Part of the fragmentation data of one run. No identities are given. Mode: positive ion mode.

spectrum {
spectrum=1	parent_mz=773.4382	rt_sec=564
Product m/z  Height
-------------------------
95.047       2
109.100      2
121.104      2
166.127      3
184.072      25
211.166      3
221.042      2
227.127      2
311.038      2
337.105      31
338.103      3
340.038      3
365.015      6
371.265      3
383.225      3
439.083      3
459.322      100
460.326      32
461.326      7
477.337      2
478.328      2
495.152      2
612.420      2
771.534      4
}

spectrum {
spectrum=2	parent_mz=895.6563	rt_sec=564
Product m/z  Height
-------------------------
111.115      2
183.220      2
283.267      5
365.135      5
438.341      3
459.324      100
460.325      36
461.326      4
463.255      3
465.327      3
893.666      2
895.658      14
}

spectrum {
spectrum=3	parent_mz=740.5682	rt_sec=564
Product m/z  Height
-------------------------
95.091       11
107.103      8
127.041      7
147.109      11
164.992      7
175.132      11
184.071      30
197.150      8
215.133      9
231.213      11
243.208      9
260.236      20
261.217      10
261.242      25
291.230      10
297.182      8
300.294      23
301.290      7
311.292      100
312.301      17
337.101      9
343.219      7
389.230      8
396.349      15
397.386      8
403.256      8
423.321      11
424.312      7
459.311      7
483.345      7
505.349      18
542.489      17
560.502      15
600.504      8
601.516      12
738.500      9
}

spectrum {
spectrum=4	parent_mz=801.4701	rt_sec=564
Product m/z  Height
-------------------------
94.070       3
121.101      3
161.144      4
183.203      4
184.072      21
195.098      4
229.186      3
234.238      3
243.093      4
262.253      9
263.249      5
277.240      3
305.137      4
312.251      4
319.055      4
328.317      3
337.100      6
365.136      68
366.141      5
367.139      3
440.353      3
444.335      4
447.298      3
457.316      3
459.321      100
460.327      39
461.318      5
487.309      3
618.569      3
744.580      3
745.469      3
782.632      3
799.314      3
799.574      8
799.635      3
801.481      3
}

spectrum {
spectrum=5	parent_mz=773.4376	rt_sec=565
Product m/z  Height
-------------------------
184.035      3
184.073      44
184.146      3
193.125      3
195.140      3
211.051      3
226.948      3
227.127      3
263.158      3
264.260      3
267.058      3
308.194      3
321.016      3
329.194      3
337.021      4
337.103      36
338.111      8
339.048      5
365.008      5
365.047      4
366.012      4
375.253      3
383.021      3
421.285      3
439.077      3
457.307      3
459.321      100
460.323      33
461.328      3
477.326      7
522.439      3
525.320      3
577.400      3
603.356      3
724.453      3
771.495      5
}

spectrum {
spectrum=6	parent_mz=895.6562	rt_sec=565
Product m/z  Height
-------------------------
113.130      4
137.106      4
137.134      6
140.152      4
159.118      4
177.123      4
233.070      4
265.156      3
268.165      4
269.187      4
283.262      19
284.272      3
307.190      4
315.294      4
322.242      4
335.303      4
347.147      4
349.273      4
357.192      4
437.355      7
438.355      4
449.380      4
459.322      100
460.322      33
461.322      5
461.365      5
462.314      4
463.338      7
479.357      3
487.258      8
504.280      3
557.385      5
881.614      3
893.646      5
893.712      7
895.649      15
}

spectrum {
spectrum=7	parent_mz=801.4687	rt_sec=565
Product m/z  Height
-------------------------
99.044       5
107.086      8
146.978      5
165.159      5
184.071      45
207.120      5
221.083      4
225.110      5
255.197      5
262.249      20
301.254      5
328.312      5
333.236      4
337.110      5
339.320      6
346.221      4
349.270      4
354.274      5
356.348      7
365.135      26
366.132      8
370.222      5
377.323      7
428.262      5
459.321      100
460.327      39
488.218      5
488.526      6
507.378      6
600.559      7
622.459      5
641.442      5
677.447      7
798.986      7
799.469      6
799.580      9
}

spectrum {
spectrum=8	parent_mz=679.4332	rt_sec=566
Product m/z  Height
-------------------------
107.083      6
117.073      4
117.090      5
151.074      7
159.100      5
211.098      9
213.140      4
223.086      4
227.126      10
227.204      4
246.148      5
306.044      4
313.273      4
321.065      13
337.101      39
338.106      15
365.134      100
365.261      4
367.153      6
385.209      4
401.214      4
423.204      14
435.197      4
435.365      4
450.255      5
469.373      4
491.324      5
506.350      7
623.331      7
640.471      4
661.368      4
676.428      6
677.396      13
677.488      9
677.575      5
679.437      94
}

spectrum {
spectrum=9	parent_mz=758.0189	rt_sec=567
Product m/z  Height
-------------------------
99.078       17
117.092      20
157.102      13
157.123      12
175.133      35
184.074      100
186.124      13
215.153      11
233.173      20
243.217      10
244.163      15
264.175      10
264.267      9
291.219      10
300.292      12
309.224      11
331.210      14
371.243      17
389.257      16
390.251      16
429.277      15
445.235      13
446.296      10
447.289      22
505.336      17
505.867      9
507.353      9
560.497      20
563.384      16
576.497      8
621.406      19
679.468      13
722.561      19
737.491      10
755.546      17
758.017      81
}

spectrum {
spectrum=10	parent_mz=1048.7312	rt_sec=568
Product m/z  Height
-------------------------
115.074      15
157.123      21
158.126      12
175.134      13
177.121      11
197.111      9
207.145      9
215.143      16
231.157      14
233.170      14
264.177      10
273.179      11
274.199      9
291.218      15
302.203      15
331.222      11
387.387      10
389.246      11
459.337      9
563.366      16
587.382      10
621.432      10
699.529      9
707.378      10
707.413      10
719.522      9
743.488      9
796.516      10
1037.248     14
1038.732     9
1044.271     10
1045.258     37
1045.744     100
1046.251     59
1046.784     36
1048.735     47
}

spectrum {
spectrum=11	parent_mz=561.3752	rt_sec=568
Product m/z  Height
-------------------------
124.085      10
159.079      5
165.114      5
184.893      5
221.112      6
235.130      9
249.105      10
250.105      4
255.240      9
262.260      9
278.140      7
305.127      5
309.279      6
325.273      5
349.275      6
357.129      4
374.260      7
385.263      6
415.260      5
438.318      7
493.310      8
503.341      18
507.338      5
517.254      5
521.261      6
524.348      5
533.354      6
559.400      11
559.488      8
561.378      100
}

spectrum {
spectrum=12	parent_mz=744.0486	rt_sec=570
Product m/z  Height
-------------------------
101.075      12
117.092      47
173.094      10
175.131      33
184.072      100
185.074      20
195.142      12
197.109      10
232.134      9
233.172      14
251.187      11
262.189      10
275.273      10
291.214      36
327.208      13
329.221      10
353.217      13
389.245      11
396.277      11
447.296      10
465.333      11
469.244      11
472.255      10
484.366      15
505.355      10
523.381      13
539.404      13
558.426      9
563.367      11
573.482      14
601.520      27
603.524      12
605.547      22
679.488      11
709.480      13
741.491      10
}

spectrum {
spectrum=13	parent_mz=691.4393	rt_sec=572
Product m/z  Height
-------------------------
101.097      9
108.084      7
117.087      7
123.121      7
125.091      9
126.100      8
133.090      7
175.135      9
184.072      24
189.110      9
209.076      11
227.126      34
239.254      7
246.142      7
291.214      19
309.280      7
337.099      7
380.256      9
397.208      25
411.261      10
415.218      8
465.355      8
483.369      34
484.368      12
485.410      8
503.334      15
504.329      8
505.355      13
512.494      9
620.362      11
653.460      19
654.464      14
681.473      7
689.396      7
689.471      13
691.441      100
}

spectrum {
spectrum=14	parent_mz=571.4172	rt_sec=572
Product m/z  Height
-------------------------
95.080       6
97.101       6
107.085      8
133.094      5
135.117      6
145.101      5
151.116      5
164.931      6
173.093      7
175.148      6
184.887      5
188.127      6
191.126      6
198.075      5
207.171      5
241.854      7
251.062      5
268.284      4
278.219      6
279.249      7
287.200      5
299.230      5
307.088      6
310.247      5
311.290      4
317.176      8
337.104      5
377.301      6
422.261      5
475.289      5
501.340      5
505.313      5
538.446      4
568.400      5
569.445      15
571.415      100
}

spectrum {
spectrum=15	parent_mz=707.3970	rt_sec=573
Product m/z  Height
-------------------------
175.128      2
184.072      4
185.089      1
233.180      2
291.213      1
296.005      3
313.015      2
314.021      2
365.134      10
366.133      6
367.139      3
371.239      3
380.242      2
438.292      2
447.291      2
448.293      2
467.310      2
468.311      1
496.821      1
505.273      2
521.195      1
563.377      1
577.258      4
578.258      2
595.274      2
607.338      2
621.415      1
649.309      1
651.336      9
652.378      1
653.356      2
661.953      1
705.379      3
705.445      2
705.499      2
707.395      100
}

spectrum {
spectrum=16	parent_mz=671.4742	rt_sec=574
Product m/z  Height
-------------------------
97.102       10
107.086      5
109.101      5
123.120      5
125.095      18
143.103      4
153.094      6
154.095      5
171.099      11
189.114      26
190.119      7
227.126      100
228.129      20
228.920      4
239.239      5
245.139      11
262.113      5
285.023      6
309.274      5
314.270      5
337.099      5
386.266      4
395.144      4
397.216      45
398.218      5
415.232      27
416.224      8
459.340      4
465.359      7
483.369      22
484.369      10
496.823      6
653.450      14
654.471      8
655.482      4
669.529      8
}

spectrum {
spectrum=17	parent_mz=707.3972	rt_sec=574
Product m/z  Height
-------------------------
184.076      2
203.125      1
276.997      1
295.012      2
296.012      2
297.011      2
313.017      2
313.203      1
314.018      1
337.099      1
365.135      6
366.134      1
367.149      1
438.285      1
447.295      1
477.221      1
496.837      1
505.297      1
505.335      1
506.273      1
521.211      1
533.285      1
577.263      7
578.264      1
595.266      1
596.271      1
605.340      1
621.417      1
651.333      18
652.335      4
653.333      1
679.451      2
703.459      1
705.382      4
705.502      2
707.397      100
}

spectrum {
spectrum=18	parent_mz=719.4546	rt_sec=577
Product m/z  Height
-------------------------
99.004       16
139.005      23
157.017      16
175.134      15
184.072      32
236.999      41
239.026      21
246.988      29
255.015      17
265.001      54
269.136      15
274.986      17
283.009      34
284.023      16
292.997      17
311.079      79
321.057      27
323.148      15
329.014      24
337.109      71
339.071      33
339.143      18
365.138      39
367.136      100
368.141      19
395.128      22
413.138      15
423.205      40
469.209      27
525.267      50
531.373      27
593.321      16
667.330      74
716.517      19
717.451      25
717.528      23
}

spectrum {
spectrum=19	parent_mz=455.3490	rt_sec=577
Product m/z  Height
-------------------------
96.092       8
97.027       6
119.081      6
133.103      7
135.083      9
152.156      7
153.125      6
183.125      6
196.138      7
207.169      5
212.237      20
219.176      5
245.225      7
247.144      6
252.257      7
253.161      8
268.184      6
273.254      7
282.276      5
313.259      7
317.283      5
329.328      4
345.245      6
383.254      7
411.372      5
415.319      8
417.305      8
420.305      6
436.334      12
439.359      9
453.329      5
455.349      100
}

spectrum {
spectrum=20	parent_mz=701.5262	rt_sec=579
Product m/z  Height
-------------------------
117.093      10
175.132      15
184.075      8
186.123      10
215.145      6
233.175      16
249.005      7
295.009      61
297.022      7
313.019      95
314.024      13
315.030      12
323.080      11
337.105      13
351.073      8
369.082      83
370.086      13
371.093      14
379.137      13
425.144      100
426.145      22
427.158      11
435.201      10
447.294      9
453.215      9
481.205      39
482.210      12
483.213      7
505.335      6
509.276      17
537.269      19
538.273      6
555.277      14
611.340      22
612.354      8
621.423      6
}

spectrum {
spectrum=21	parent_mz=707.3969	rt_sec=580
Product m/z  Height
-------------------------
184.073      2
225.040      3
251.018      3
296.008      2
297.023      17
298.027      2
315.034      19
316.039      3
337.104      2
365.137      7
366.135      3
371.095      5
372.099      2
380.247      2
427.155      2
428.164      2
447.297      1
505.278      2
521.205      2
523.220      1
533.277      1
577.264      6
578.274      3
579.276      3
595.276      3
605.327      1
633.324      2
635.338      2
636.337      2
651.333      13
652.342      6
653.347      8
654.344      1
679.462      1
705.496      2
707.396      100
}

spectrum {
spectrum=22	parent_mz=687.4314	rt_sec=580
Product m/z  Height
-------------------------
73.024       6
175.114      7
183.031      16
193.013      10
207.025      15
211.026      7
223.027      10
225.037      7
227.020      8
227.128      24
229.036      13
249.003      7
251.019      22
267.013      9
269.028      9
271.209      6
280.992      10
283.008      23
295.008      48
297.023      73
298.029      8
301.016      30
313.010      8
313.271      8
315.034      100
316.035      7
323.159      7
353.275      6
357.079      10
371.095      16
397.225      6
427.159      9
653.451      8
685.473      9
685.540      8
687.437      18
}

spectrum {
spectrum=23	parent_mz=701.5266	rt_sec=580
Product m/z  Height
-------------------------
115.075      11
117.093      14
157.124      21
175.133      27
186.124      13
233.173      54
291.217      19
295.008      42
297.024      37
313.017      81
315.036      100
316.032      15
323.084      11
337.106      11
349.258      12
351.070      11
369.081      87
370.082      13
371.097      58
425.145      74
426.147      24
427.158      52
435.200      10
453.209      18
481.205      62
483.221      46
509.274      26
510.280      11
541.400      12
555.277      13
557.293      10
563.377      19
611.340      20
613.355      33
621.414      16
701.524      16
}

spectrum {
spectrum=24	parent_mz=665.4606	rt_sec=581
Product m/z  Height
-------------------------
123.116      5
139.072      5
153.167      6
161.134      6
184.074      5
189.130      5
193.010      5
211.093      10
227.121      5
267.120      15
293.115      5
299.184      5
300.291      6
311.299      5
323.259      5
329.250      6
353.263      8
365.137      5
369.188      5
369.255      5
370.212      5
379.204      5
409.217      9
465.374      6
477.351      5
505.353      5
599.428      41
599.650      5
600.410      6
606.345      5
649.336      6
661.396      6
662.459      8
662.548      10
663.408      38
665.461      100
}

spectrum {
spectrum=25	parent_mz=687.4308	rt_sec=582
Product m/z  Height
-------------------------
165.019      3
179.037      4
207.028      8
211.024      11
223.022      7
225.040      15
226.041      4
229.031      5
231.215      3
241.036      4
249.006      10
251.022      9
267.019      4
269.029      5
270.027      3
279.022      3
283.008      9
285.089      4
295.007      6
297.023      100
297.241      4
298.024      4
301.020      29
305.215      3
313.017      11
315.033      45
316.033      9
333.041      7
354.092      3
357.086      6
371.093      10
383.209      4
479.365      3
484.387      4
509.380      3
685.436      5
}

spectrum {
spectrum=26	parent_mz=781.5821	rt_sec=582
Product m/z  Height
-------------------------
115.078      4
117.091      21
157.103      6
157.122      7
159.137      5
175.133      28
184.073      8
186.122      6
215.145      10
233.174      24
255.160      4
273.188      5
291.216      10
292.219      5
309.226      4
337.098      4
349.260      6
389.251      5
390.248      4
393.295      100
394.302      19
407.302      5
413.265      41
414.269      13
425.304      6
447.291      6
465.344      9
500.375      4
505.335      8
523.383      4
563.386      5
616.465      4
679.467      5
737.497      4
779.454      14
781.574      4
}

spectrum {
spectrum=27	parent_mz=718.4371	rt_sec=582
Product m/z  Height
-------------------------
184.887      7
237.003      10
239.091      34
240.090      13
255.014      11
265.006      10
267.086      17
281.032      8
293.062      15
295.152      32
311.001      24
311.073      15
321.064      8
321.133      6
323.146      50
324.153      10
325.198      13
327.029      7
329.017      10
339.077      19
349.127      10
367.059      6
367.137      31
368.136      7
395.134      8
395.205      13
397.216      11
423.201      100
424.204      30
425.213      11
451.195      5
497.275      30
498.282      10
525.268      13
599.434      10
715.482      6
}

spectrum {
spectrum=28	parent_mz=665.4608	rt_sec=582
Product m/z  Height
-------------------------
89.065       7
147.014      7
183.138      11
190.117      7
191.178      9
223.128      7
231.065      10
235.088      8
253.090      9
256.247      7
283.258      7
293.131      8
321.204      9
325.201      10
338.290      8
340.288      7
345.312      7
356.249      8
365.135      15
379.257      10
449.319      10
466.329      9
479.350      8
497.324      8
505.362      10
530.345      7
534.259      10
598.400      8
599.427      100
600.431      22
601.440      8
621.420      23
622.415      9
662.446      15
663.448      51
663.470      56
}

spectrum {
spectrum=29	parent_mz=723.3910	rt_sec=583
Product m/z  Height
-------------------------
149.025      1
149.060      3
184.074      1
267.079      1
301.145      1
337.104      45
338.105      2
413.264      10
414.272      2
521.269      1
537.191      1
555.218      1
593.269      1
599.425      1
611.269      5
612.270      1
621.311      2
667.330      18
668.329      6
669.344      2
720.395      1
721.412      8
721.467      1
723.392      100
}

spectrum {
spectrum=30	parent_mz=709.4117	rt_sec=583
Product m/z  Height
-------------------------
297.026      2
315.029      2
337.103      64
338.105      17
339.109      3
365.132      4
366.137      2
366.154      2
393.297      3
413.266      2
523.208      2
551.292      2
577.266      3
578.262      2
579.280      3
597.303      3
607.347      3
633.311      5
651.339      7
652.343      2
653.351      9
654.346      3
706.150      4
706.490      5
706.817      2
707.154      5
707.397      80
707.467      10
709.412      100
}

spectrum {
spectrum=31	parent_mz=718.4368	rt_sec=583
Product m/z  Height
-------------------------
149.021      10
184.076      8
211.022      9
237.005      27
239.012      8
239.092      26
255.010      14
264.996      19
281.027      10
285.095      12
293.062      20
295.153      20
311.006      36
311.079      31
321.063      8
323.149      52
325.196      24
329.011      9
337.092      8
339.068      10
339.142      11
349.124      18
367.065      9
367.138      45
368.143      18
393.299      13
397.223      15
423.199      100
424.202      33
425.211      8
441.138      9
497.271      31
498.281      13
523.278      8
525.266      20
663.331      8
}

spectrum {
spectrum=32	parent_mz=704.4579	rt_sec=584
Product m/z  Height
-------------------------
115.075      10
117.089      11
175.131      21
205.011      8
223.021      12
225.041      8
233.173      14
249.003      22
267.010      11
269.032      8
276.997      10
295.007      51
297.023      55
298.027      11
313.019      41
315.035      73
316.038      15
323.077      9
331.204      8
337.103      100
338.111      8
365.136      10
369.079      14
371.099      22
379.141      12
389.248      15
393.293      22
394.300      13
427.156      7
447.292      12
496.327      8
505.340      15
577.259      9
621.416      9
651.337      14
679.463      18
}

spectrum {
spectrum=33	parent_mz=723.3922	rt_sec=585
Product m/z  Height
-------------------------
109.119      2
149.062      5
184.069      3
188.100      2
287.201      2
337.103      100
338.102      7
387.236      3
413.265      18
414.267      4
611.265      4
621.312      2
665.345      3
667.327      14
719.495      2
720.397      2
721.418      8
721.500      3
723.391      86
}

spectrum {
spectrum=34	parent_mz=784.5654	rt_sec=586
Product m/z  Height
-------------------------
117.090      16
157.119      9
159.139      6
175.131      22
184.073      4
186.124      14
215.145      14
233.174      23
244.165      9
273.187      7
291.216      14
299.726      4
302.207      8
331.220      5
349.259      8
367.270      4
387.233      5
389.250      9
393.296      100
394.299      20
395.303      4
407.304      4
413.265      59
414.268      16
447.291      13
465.342      4
483.350      4
505.337      11
506.342      4
563.373      10
621.414      8
622.416      4
679.459      8
737.498      4
782.584      4
784.561      11
}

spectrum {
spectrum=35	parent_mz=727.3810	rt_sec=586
Product m/z  Height
-------------------------
337.104      100
338.106      23
339.108      3
413.269      3
667.329      3
723.389      8
724.397      17
725.398      7
}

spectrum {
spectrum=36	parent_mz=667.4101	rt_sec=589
Product m/z  Height
-------------------------
153.133      6
167.093      9
174.142      6
177.015      6
181.111      5
231.208      5
267.165      5
273.137      5
273.266      5
277.145      5
279.157      6
289.147      5
290.175      5
294.132      5
297.189      6
325.203      6
325.309      5
326.322      7
353.108      5
357.211      5
365.134      17
366.130      6
372.209      5
375.236      5
380.172      4
399.284      5
413.283      4
525.849      7
599.426      100
600.431      27
601.425      5
621.413      17
622.409      8
664.441      7
665.444      18
665.492      12
}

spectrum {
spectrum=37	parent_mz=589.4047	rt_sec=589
Product m/z  Height
-------------------------
111.081      5
133.082      4
140.068      6
151.079      4
161.143      6
171.119      4
177.109      6
181.131      5
189.117      4
195.131      4
203.073      6
225.162      5
227.089      4
233.115      4
235.125      5
236.204      5
239.238      6
249.224      5
305.198      4
319.192      6
333.171      12
335.175      5
335.217      7
337.101      5
347.264      4
377.307      4
397.388      8
412.386      4
486.316      4
518.395      5
554.479      6
556.300      4
586.430      7
587.394      16
587.891      6
589.403      100
}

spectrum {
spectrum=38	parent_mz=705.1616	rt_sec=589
Product m/z  Height
-------------------------
117.088      16
135.117      15
157.124      13
175.131      21
184.073      30
189.109      12
225.039      16
233.173      17
251.021      18
293.207      12
297.024      100
298.035      16
311.292      18
315.032      46
331.204      11
337.105      73
342.219      15
351.221      11
365.134      71
366.143      28
371.089      17
380.743      12
389.256      17
390.250      15
409.764      21
438.797      11
447.287      24
448.297      13
487.311      11
505.334      36
563.372      21
621.414      30
679.465      44
680.456      14
702.501      12
703.482      14
}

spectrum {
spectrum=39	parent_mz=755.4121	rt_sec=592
Product m/z  Height
-------------------------
115.075      6
129.060      5
135.115      4
149.056      4
159.140      4
173.119      6
184.071      13
189.164      4
211.167      9
223.099      5
227.132      4
257.177      6
264.228      4
274.188      4
291.254      5
311.184      4
320.857      4
338.283      5
341.241      4
349.131      4
365.135      100
366.138      19
366.267      4
397.381      8
413.261      8
427.247      4
445.233      8
447.302      5
449.172      4
621.460      5
692.785      5
711.393      4
751.416      5
752.422      10
753.554      12
753.624      15
}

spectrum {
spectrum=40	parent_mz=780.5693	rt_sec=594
Product m/z  Height
-------------------------
99.075       20
108.084      28
115.075      60
117.092      72
157.127      20
175.134      20
184.074      29
204.152      24
233.173      64
251.185      21
267.177      19
273.174      19
302.207      23
309.223      22
311.292      20
337.103      100
338.102      19
349.257      24
350.257      23
360.258      19
365.135      17
367.272      30
408.321      20
445.267      17
447.295      23
503.319      20
616.464      33
621.410      18
679.460      17
685.397      17
737.359      20
755.562      18
777.429      24
777.550      25
778.518      25
778.556      21
}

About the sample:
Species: Homo sapiens
Instrument: maXis
Study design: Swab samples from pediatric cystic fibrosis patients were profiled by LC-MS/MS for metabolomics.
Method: maXis LC-MS/MS
Clinical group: pediatric cystic fibrosis
Data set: Pediatric CF samples
